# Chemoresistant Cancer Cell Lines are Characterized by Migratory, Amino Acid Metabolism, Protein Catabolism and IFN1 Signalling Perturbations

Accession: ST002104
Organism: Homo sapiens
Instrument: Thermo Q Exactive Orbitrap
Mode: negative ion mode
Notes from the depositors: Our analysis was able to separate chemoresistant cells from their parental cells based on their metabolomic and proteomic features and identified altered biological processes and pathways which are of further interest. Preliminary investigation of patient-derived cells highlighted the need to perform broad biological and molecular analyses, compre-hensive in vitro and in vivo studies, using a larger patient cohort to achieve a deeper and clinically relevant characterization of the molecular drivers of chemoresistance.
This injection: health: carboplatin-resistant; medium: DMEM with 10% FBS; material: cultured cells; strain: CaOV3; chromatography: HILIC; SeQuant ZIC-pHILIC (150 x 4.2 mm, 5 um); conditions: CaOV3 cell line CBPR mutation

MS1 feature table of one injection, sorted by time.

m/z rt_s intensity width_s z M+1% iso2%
96.935 11 2.9e6 4 - - -
89.024 17 4.4e6 11 - - -
96.935 19 3.0e6 10 - - -
89.024 24 4.2e6 6 - - -
89.024 30 4.2e6 8 - - -
89.024 50 4.0e6 5 - - -
89.024 66 4.4e6 4 - - -
105.936 82 3.3e6 59 - - -
89.024 85 4.1e6 4 - - -
105.936 90 3.2e6 26 - - -
96.935 91 3.0e6 21 - - -
312.696 92 7.7e5 26 - - -
89.024 93 4.2e6 7 - - -
89.024 95 4.4e6 12 - - -
96.935 96 2.8e6 8 - - -
96.935 106 2.7e6 5 - - -
96.935 112 3.0e6 12 - - -
98.934 112 1.5e6 90 - - -
96.935 122 2.7e6 13 - - -
98.934 133 1.5e6 39 - - -
89.024 140 4.2e6 15 - - -
105.936 141 3.5e6 41 - - -
96.935 142 2.7e6 24 - - -
89.024 149 3.9e6 6 - - -
526.458 156 1.3e6 55 - - -
89.024 162 4.0e6 26 - - -
98.934 170 1.6e6 17 - - -
96.935 172 2.8e6 18 - - -
159.886 175 5.6e5 21 - - -
100.985 177 5.6e5 7 - - -
205.867 178 6.8e5 44 - - -
514.326 179 1.9e6 7 1 24 -
817.501 179 1.6e6 8 1 67 -
585.203 179 1.3e6 10 1 29 -
332.173 179 1.1e6 11 2 40 -
847.544 179 7.4e5 6 1 50 -
585.522 179 6.7e5 15 - - -
280.636 179 6.0e5 9 - - -
670.459 179 5.8e5 11 - - -
819.515 180 3.9e6 9 1 45 -
795.516 180 3.4e6 9 1 43 -
587.201 180 1.5e6 11 1 32 36
743.485 180 1.2e6 8 1 46 -
865.501 180 8.4e5 7 1 55 -
791.481 180 6.8e5 6 - - -
654.491 180 6.6e5 12 - - -
767.484 180 6.3e5 7 - - -
771.516 181 3.5e6 8 1 51 -
797.531 181 2.9e6 8 1 51 -
745.500 181 2.8e6 9 - - -
799.546 181 2.7e6 8 1 50 25
821.528 181 2.0e6 9 1 40 -
793.499 181 1.6e6 7 1 41 -
769.501 181 1.3e6 8 1 55 -
823.545 181 1.2e6 8 1 57 -
845.531 181 1.0e6 8 1 64 -
841.501 181 9.4e5 8 1 61 -
489.276 181 5.5e5 9 - - -
773.531 182 4.1e6 10 1 51 17
747.516 182 2.8e6 9 - - -
287.142 182 1.9e6 12 2 30 -
666.058 182 1.3e6 8 - - -
571.180 182 1.2e6 9 1 28 75
719.485 182 1.1e6 8 - - -
857.517 182 1.1e6 9 1 33 -
843.517 182 1.1e6 8 1 48 -
836.539 182 8.3e5 7 1 50 -
652.492 182 6.7e5 12 - - -
465.305 182 3.8e6 9 1 33 19
810.527 182 1.3e6 7 1 53 -
814.557 182 9.6e5 8 1 61 -
913.580 182 7.4e5 7 - - -
909.548 182 6.8e5 8 1 51 -
887.562 183 4.1e6 8 1 54 -
535.281 183 3.9e6 11 - - -
861.547 183 3.6e6 8 1 53 18
883.532 183 3.0e6 9 1 67 -
788.541 183 2.2e6 8 1 38 -
760.511 183 1.9e6 7 1 48 -
758.496 183 1.6e6 8 1 48 -
746.509 183 1.5e6 24 - - -
784.512 183 1.1e6 6 1 70 -
911.563 183 8.3e5 8 1 35 -
392.760 183 7.7e5 6 2 55 -
1175.775 183 7.6e5 9 1 77 -
915.595 183 7.1e5 9 1 64 -
832.508 183 6.3e5 7 - - -
831.503 183 5.9e5 9 - - -
807.502 183 5.6e5 6 - - -
833.516 184 3.0e6 8 1 53 -
859.533 184 2.8e6 8 1 48 -
365.341 184 1.4e6 15 - - -
812.542 184 1.4e6 7 1 43 -
280.134 184 1.4e6 11 - - -
808.510 184 8.9e5 7 1 47 -
838.558 184 5.6e5 9 1 66 -
274.126 185 2.2e6 12 - - -
272.119 185 1.5e6 20 - - -
732.482 185 6.3e5 10 - - -
366.345 185 5.9e5 8 - - -
536.285 186 1.3e6 11 - - -
374.731 186 7.7e5 6 - - -
481.630 186 7.1e5 8 - - -
449.248 186 5.8e5 8 2 41 -
326.187 187 3.7e6 16 - - -
392.697 187 1.4e6 46 - - -
266.119 187 1.1e6 8 - - -
259.111 188 2.1e6 16 - - -
285.799 188 1.5e6 9 - - -
283.800 188 1.1e6 10 - - -
337.311 188 8.4e5 8 - - -
319.760 188 7.0e5 9 - - -
777.518 188 6.1e5 6 - - -
741.604 189 1.2e6 5 - - -
327.179 189 8.2e5 9 - - -
763.507 190 9.6e5 7 - - -
339.326 190 7.6e5 9 - - -
455.318 190 7.5e5 7 - - -
309.279 191 2.1e6 15 - - -
313.163 191 9.6e5 10 - - -
869.571 191 7.3e5 5 - - -
474.090 191 6.1e5 5 - - -
309.173 191 2.1e6 26 - - -
368.288 192 3.4e6 15 - - -
307.263 192 1.7e6 22 - - -
394.695 192 1.2e6 20 - - -
321.242 192 1.2e6 13 - - -
305.248 193 1.9e6 17 - - -
868.569 193 1.2e6 7 - - -
328.233 193 9.2e5 9 - - -
283.137 193 8.7e5 8 - - -
713.575 193 7.6e5 6 - - -
221.789 193 7.6e5 6 - - -
283.211 194 4.0e6 5 1 25 -
283.306 194 3.2e6 16 - - -
764.512 194 2.9e6 20 - - -
327.232 194 2.5e6 14 - - -
336.327 194 2.1e6 14 - - -
472.092 194 1.4e6 22 - - -
842.554 194 1.3e6 9 - - -
742.537 195 2.3e6 22 - - -
561.024 195 8.3e5 10 - - -
790.522 196 3.3e6 18 - - -
844.568 196 3.0e6 14 - - -
270.252 196 2.8e6 16 - - -
312.299 196 1.8e6 23 - - -
689.583 196 1.4e6 19 - - -
725.598 196 1.2e6 8 - - -
399.311 196 1.2e6 14 - - -
329.250 196 1.1e6 9 - - -
171.102 196 7.2e5 10 - - -
748.526 197 2.0e6 17 - - -
658.515 197 1.7e6 15 - - -
587.515 197 1.6e6 6 - - -
714.507 197 1.4e6 13 - - -
722.510 197 1.4e6 20 - - -
366.250 197 9.7e5 4 - - -
418.317 198 3.5e6 20 - - -
639.556 198 2.1e6 12 - - -
375.272 198 1.9e6 21 - - -
371.278 198 1.7e6 23 - - -
372.195 198 1.0e6 14 - - -
403.305 199 2.9e6 14 - - -
444.061 199 1.9e6 15 - - -
816.540 199 1.8e6 14 - - -
286.273 199 1.6e6 25 - - -
870.583 199 1.2e6 16 - - -
765.516 199 1.2e6 24 - - -
532.993 199 1.2e6 8 - - -
1114.860 199 1.0e6 12 - - -
630.483 200 2.9e6 11 1 44 -
724.597 200 2.6e6 21 - - -
739.496 200 2.5e6 23 - - -
258.241 200 2.0e6 14 - - -
611.524 200 1.9e6 11 1 55 -
92.067 200 7.7e5 14 - - -
819.558 201 3.7e6 24 - - -
251.201 201 3.6e6 13 - - -
442.064 201 2.0e6 16 - - -
298.155 201 1.9e6 16 - - -
295.227 201 1.6e6 17 - - -
248.079 201 4.4e6 14 - - -
557.478 201 3.1e6 12 1 54 -
821.573 201 2.8e6 42 - - -
766.527 201 2.2e6 25 - - -
355.284 201 1.1e6 15 - - -
367.243 202 2.1e6 13 - - -
337.053 202 1.8e6 7 - - -
303.233 202 1.4e6 14 - - -
794.546 202 1.3e6 15 - - -
255.269 203 3.2e6 33 - - -
267.233 203 2.9e6 17 - - -
283.316 203 2.3e6 8 - - -
239.201 203 2.1e6 14 - - -
761.547 203 1.3e6 20 - - -
743.542 203 1.2e6 15 - - -
474.627 203 1.2e6 7 - - -
583.493 203 8.7e5 8 - - -
299.259 204 2.7e6 20 - - -
223.170 204 2.7e6 13 - - -
529.447 204 1.3e6 10 - - -
239.128 205 2.7e6 9 - - -
791.527 205 1.3e6 27 - - -
219.186 205 1.1e6 8 - - -
213.186 206 4.6e6 11 - - -
255.196 206 4.4e6 16 - - -
255.277 206 3.7e6 14 - - -
242.221 206 2.1e6 14 - - -
373.295 206 1.5e6 17 - - -
237.185 206 8.2e5 5 - - -
348.284 207 1.7e6 10 - - -
722.597 207 1.6e6 16 - - -
248.581 207 1.4e6 17 - - -
343.169 207 1.4e6 17 - - -
522.282 207 1.3e6 19 - - -
128.035 207 7.8e5 6 - - -
371.299 208 4.4e6 14 2 52 -
271.227 208 3.3e6 21 - - -
447.217 208 2.0e6 11 - - -
236.610 209 1.9e6 7 - - -
385.346 209 1.8e6 5 - - -
845.572 209 1.3e6 23 - - -
301.217 209 1.2e6 16 - - -
233.154 209 9.1e5 13 - - -
269.212 210 3.9e6 15 - - -
199.133 210 2.3e6 14 - - -
221.154 210 1.6e6 15 - - -
241.071 210 1.5e6 10 - - -
345.264 210 1.4e6 13 - - -
621.303 210 1.3e6 11 - - -
244.137 210 1.2e6 8 - - -
191.136 210 1.2e6 6 - - -
267.196 210 1.1e6 9 - - -
193.648 210 1.9e6 14 - - -
763.559 210 1.9e6 24 - - -
336.326 210 1.3e6 19 - - -
301.238 210 9.7e5 21 - - -
390.286 211 4.3e6 32 1 31 -
205.159 211 2.6e6 31 - - -
331.275 211 1.5e6 12 - - -
366.249 211 1.2e6 15 - - -
368.288 211 1.2e6 11 - - -
227.213 211 1.2e6 13 - - -
227.190 211 1.2e6 11 - - -
241.181 212 4.4e6 10 - - -
558.390 212 1.9e6 6 - - -
383.279 212 9.1e5 7 - - -
288.127 213 4.6e6 10 - - -
371.968 213 2.4e6 12 - - -
272.072 213 1.7e6 10 - - -
261.049 213 1.3e6 10 - - -
870.582 213 1.0e6 10 - - -
460.900 214 2.2e6 5 - - -
369.969 214 2.1e6 8 - - -
283.212 214 2.1e6 9 - - -
283.306 214 1.8e6 22 - - -
243.196 214 1.5e6 18 - - -
263.047 214 1.3e6 9 - - -
283.324 214 1.3e6 12 - - -
183.166 215 2.0e6 8 - - -
373.965 215 1.3e6 10 - - -
183.107 215 1.2e6 8 - - -
458.902 215 1.2e6 11 - - -
263.071 216 8.8e5 8 - - -
255.255 217 2.5e6 12 - - -
367.064 217 1.8e6 12 - - -
287.139 217 1.8e6 9 - - -
355.284 217 9.3e5 10 - - -
845.572 217 7.5e5 12 - - -
181.123 218 3.9e6 9 - - -
685.543 218 2.5e6 18 1 40 -
694.565 218 1.8e6 37 - - -
211.134 218 1.2e6 9 - - -
129.055 218 1.1e6 18 - - -
748.528 218 7.4e5 6 - - -
848.592 218 7.2e5 12 - - -
313.733 218 7.2e5 22 - - -
489.302 219 1.0e6 26 - - -
99.081 219 7.9e5 13 - - -
498.288 219 1.8e6 18 - - -
253.144 219 1.6e6 11 - - -
329.191 219 7.7e5 13 - - -
169.123 220 3.7e6 10 - - -
487.305 220 2.7e6 32 - - -
215.165 221 1.9e6 15 - - -
666.536 221 1.3e6 12 - - -
723.424 221 8.1e5 9 - - -
487.399 221 6.0e5 5 - - -
667.531 222 4.0e6 23 - - -
713.573 222 2.9e6 25 1 47 -
337.237 222 1.1e6 9 - - -
213.149 222 1.0e6 8 - - -
221.811 222 6.8e5 19 - - -
684.545 222 6.4e5 10 - - -
478.293 223 1.3e6 23 - - -
209.094 223 1.2e6 9 - - -
187.134 223 7.1e5 7 - - -
488.355 224 8.7e5 13 - - -
668.535 225 1.5e6 33 - - -
238.108 225 7.8e5 14 - - -
494.324 225 6.4e5 5 - - -
200.643 225 6.3e5 10 - - -
741.605 226 9.1e5 17 - - -
179.071 226 8.8e5 7 - - -
155.107 226 8.7e5 16 - - -
499.292 226 6.6e5 10 - - -
373.295 226 5.9e5 7 - - -
487.345 227 1.8e6 24 - - -
563.560 227 1.1e6 16 - - -
131.091 227 5.6e5 6 - - -
200.141 228 1.8e6 14 - - -
255.277 228 1.4e6 11 - - -
583.524 228 7.2e5 7 - - -
249.032 229 1.1e6 9 - - -
217.052 229 7.2e5 5 - - -
167.108 229 5.6e5 6 - - -
383.697 229 3.9e6 29 - - -
194.044 230 2.7e6 13 - - -
663.367 230 1.7e6 13 - - -
565.558 230 1.1e6 17 - - -
274.801 230 6.3e5 15 - - -
460.327 231 3.6e6 31 1 31 -
691.398 231 3.4e6 12 - - -
387.693 231 1.5e6 26 - - -
413.023 231 1.3e6 11 - - -
369.067 231 1.2e6 8 - - -
117.034 231 7.2e5 12 - - -
484.327 231 7.1e5 14 - - -
557.328 231 7.0e5 16 - - -
230.827 231 6.9e5 19 - - -
371.218 231 6.9e5 11 - - -
374.732 231 6.6e5 8 - - -
514.371 231 5.8e5 19 - - -
785.425 232 1.0e6 8 - - -
667.189 233 3.6e6 9 1 39 18
474.627 233 2.3e6 25 - - -
434.984 233 9.1e5 11 - - -
276.799 233 6.9e5 19 - - -
203.869 233 6.3e5 16 - - -
430.989 234 4.3e6 12 1 22 72
458.311 234 1.4e6 22 - - -
692.402 234 1.3e6 13 - - -
417.072 234 9.0e5 9 - - -
307.761 234 5.8e5 5 - - -
427.287 235 1.1e6 23 - - -
285.799 235 8.1e5 24 - - -
433.299 235 6.3e5 13 - - -
515.328 235 5.7e5 16 - - -
424.342 236 7.0e5 12 - - -
415.021 236 7.0e5 8 - - -
398.326 236 6.5e5 19 - - -
556.324 237 2.4e6 22 - - -
298.760 237 1.5e6 24 - - -
476.626 237 1.3e6 21 - - -
432.296 238 1.9e6 14 - - -
385.695 238 3.2e6 30 - - -
514.325 238 2.3e6 23 - - -
187.866 238 1.3e6 42 - - -
391.286 238 1.3e6 11 - - -
394.695 238 1.1e6 29 - - -
581.526 238 7.3e5 22 - - -
96.970 242 2.8e6 10 - - -
566.447 242 2.5e6 3 - - -
448.306 242 2.3e6 8 - - -
538.414 242 2.2e6 5 - - -
118.897 242 1.5e6 25 - - -
92.068 248 2.7e6 12 - - -
560.461 248 4.3e6 21 - - -
482.907 248 2.9e6 14 - - -
299.047 249 4.5e6 20 - - -
263.070 249 3.9e6 18 - - -
239.122 250 4.4e6 19 - - -
381.013 251 3.1e6 17 - - -
184.141 251 3.1e6 12 - - -
157.123 252 3.3e6 15 - - -
569.842 253 3.9e6 14 - - -
567.842 254 4.5e6 20 - - -
407.657 256 1.9e6 14 - - -
96.970 257 3.0e6 98 - - -
540.414 258 4.0e6 8 - - -
388.984 258 2.9e6 7 - - -
129.092 259 3.5e6 15 - - -
257.239 259 2.8e6 6 - - -
412.296 259 2.5e6 8 - - -
358.304 260 2.2e6 8 - - -
428.306 260 2.2e6 7 - - -
565.845 260 2.0e6 6 - - -
514.325 261 3.9e6 9 - - -
486.343 261 3.1e6 12 - - -
818.553 261 2.9e6 11 - - -
223.131 261 2.4e6 8 - - -
568.446 262 2.4e6 15 - - -
190.050 262 2.3e6 12 - - -
185.868 262 2.0e6 8 - - -
571.841 262 1.7e6 5 - - -
92.067 262 1.2e6 7 - - -
487.305 263 4.0e6 17 1 44 -
201.202 263 2.1e6 7 - - -
285.270 263 1.8e6 10 - - -
293.176 263 1.3e6 9 - - -
